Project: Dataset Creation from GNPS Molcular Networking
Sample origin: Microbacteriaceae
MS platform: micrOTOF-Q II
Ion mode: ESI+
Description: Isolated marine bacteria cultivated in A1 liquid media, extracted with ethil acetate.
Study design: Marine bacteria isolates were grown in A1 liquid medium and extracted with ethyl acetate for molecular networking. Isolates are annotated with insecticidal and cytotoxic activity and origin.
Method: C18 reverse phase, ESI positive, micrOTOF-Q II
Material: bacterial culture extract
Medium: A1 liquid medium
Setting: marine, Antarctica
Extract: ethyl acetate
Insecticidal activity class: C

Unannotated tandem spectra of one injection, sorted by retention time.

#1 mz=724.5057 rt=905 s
**INTENSE** 283.1906
**MODERATE** 265.1799 / 284.1937 / 318.2253
**FAINT** 107.0844 / 266.1809 / 319.2287 / 323.1836

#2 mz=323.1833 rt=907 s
**INTENSE** 323.1841
**MODERATE** 261.1734
**FAINT** 101.0152 / 107.0931 / 109.0971 / 262.1794 / 271.2148 / 273.1773 / 278.0857 / 281.1844 / 289.1721 / 303.2465 / 305.1659 / 306.1731

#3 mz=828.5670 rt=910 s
**INTENSE** 353.2475 / 369.2431 / 371.2569 / 407.2796 / 422.2911 / 423.2927 / 424.3040
**MODERATE** 335.2367 / 354.2508 / 370.2462 / 389.2698 / 408.2813 / 425.3069 / 427.2442

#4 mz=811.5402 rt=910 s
**INTENSE** 353.2470 / 371.2580 / 372.2595 / 389.2677 / 407.2794
**MODERATE** 335.2357 / 354.2502 / 369.2418 / 370.2467 / 390.2701 / 408.2809
**FAINT** 307.2385 / 373.2673 / 387.2503

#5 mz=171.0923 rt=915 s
**INTENSE** 103.0524 / 104.0464 / 115.0516
**MODERATE** 91.0459 / 97.0056 / 101.0329 / 102.0462 / 116.0539 / 117.0623 / 126.0316 / 130.0736 / 131.0812 / 143.0751
**FAINT** 118.0697

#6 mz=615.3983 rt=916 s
**INTENSE** 114.0919 / 211.1485 / 355.2422 / 369.2447 / 523.2755 / 541.3038 / 597.3130 / 598.3110 / 612.3361 / 613.3342
**MODERATE** 98.0527 / 283.1909 / 470.3183 / 522.2782

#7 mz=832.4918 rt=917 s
**INTENSE** 427.2453 / 428.2506 / 429.2532
**MODERATE** 430.2832
**FAINT** 411.2537 / 413.2046 / 431.1646 / 469.2862

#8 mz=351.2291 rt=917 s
**INTENSE** 349.1979
**MODERATE** 271.1654 / 333.2083 / 334.1194
**FAINT** 103.0527 / 109.0728 / 119.0825 / 280.0948 / 289.2076 / 296.1961 / 297.1772 / 304.1721 / 334.2157 / 336.2229

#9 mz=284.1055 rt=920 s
**INTENSE** 140.0470 / 284.1021
**MODERATE** 113.0318 / 141.0475 / 167.0588 / 185.0763 / 265.1830
**FAINT** 91.0503 / 93.0646 / 107.0925 / 115.0630 / 125.0955 / 166.0515 / 168.0657

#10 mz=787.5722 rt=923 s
**INTENSE** 327.2671 / 328.2729 / 345.2782 / 353.2478 / 787.5729
**MODERATE** 309.2545 / 346.2799 / 354.2505 / 371.2574 / 372.2494 / 389.2701 / 390.2640 / 769.5563 / 770.5641

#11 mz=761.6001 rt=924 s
**INTENSE** 327.2669 / 345.2797
**MODERATE** 309.2537 / 328.2740 / 346.2798 / 347.2661 / 363.2891 / 743.5793 / 761.5947
**FAINT** 284.1065 / 343.2543 / 364.2904 / 383.1945 / 744.5878

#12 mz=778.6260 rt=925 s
**INTENSE** 327.2678 / 328.2726 / 345.2789 / 398.3297 / 761.5895 / 762.5927
**MODERATE** 309.2570 / 310.2621 / 346.2816 / 363.2852 / 399.3286 / 743.5861 / 763.6029
**FAINT** 364.2922
